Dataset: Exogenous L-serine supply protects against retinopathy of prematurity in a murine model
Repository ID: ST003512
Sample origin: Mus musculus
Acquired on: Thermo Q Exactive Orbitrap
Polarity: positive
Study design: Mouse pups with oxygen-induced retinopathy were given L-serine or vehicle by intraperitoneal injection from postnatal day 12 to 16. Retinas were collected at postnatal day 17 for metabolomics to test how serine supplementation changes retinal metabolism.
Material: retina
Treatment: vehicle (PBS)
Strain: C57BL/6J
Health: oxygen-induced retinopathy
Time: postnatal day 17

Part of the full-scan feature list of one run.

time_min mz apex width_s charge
11.37 905.9114 4.1e4 12 -
11.37 163.9772 4.0e4 22 -
11.37 88.8577 3.8e4 19 -
11.37 221.9744 3.6e4 12 -
11.37 520.0866 3.6e4 17 -
11.37 82.1297 3.3e4 16 -
11.37 95.9298 2.9e4 11 -
11.37 86.1585 2.7e4 9 -
11.37 67.3106 2.7e4 14 -
11.37 92.1704 2.5e4 24 -
11.37 115.4932 2.5e4 22 -
11.37 67.0080 2.5e4 18 -
11.39 173.0203 2.2e5 16 -
11.39 80.0499 1.5e5 17 -
11.39 298.0345 1.1e5 13 -
11.39 324.0578 1.1e5 11 -
11.39 688.5863 8.8e4 15 -
11.39 835.6396 8.3e4 11 2
11.39 125.6337 5.6e4 11 -
11.39 140.0103 5.3e4 16 -
11.39 134.0080 5.1e4 22 -
11.39 78.3642 5.0e4 15 -
11.39 67.6151 3.8e4 17 -
11.39 310.2577 3.6e4 41 -
11.39 85.9390 3.4e4 17 -
11.39 79.9247 3.0e4 14 -
11.39 84.5771 2.8e4 17 -
11.42 112.0507 2.0e5 44 -
11.42 79.0421 1.2e5 14 -
11.42 878.1044 9.8e4 14 -
11.42 353.8691 5.7e4 18 -
11.42 462.1951 5.1e4 18 -
11.42 126.4114 5.0e4 17 -
11.42 100.6549 4.9e4 17 -
11.42 126.1206 4.7e4 20 -
11.42 157.2731 4.4e4 20 -
11.42 629.0999 4.1e4 18 -
11.42 505.0561 3.6e4 18 -
11.42 187.1693 3.6e4 13 -
11.42 78.3336 3.5e4 14 -
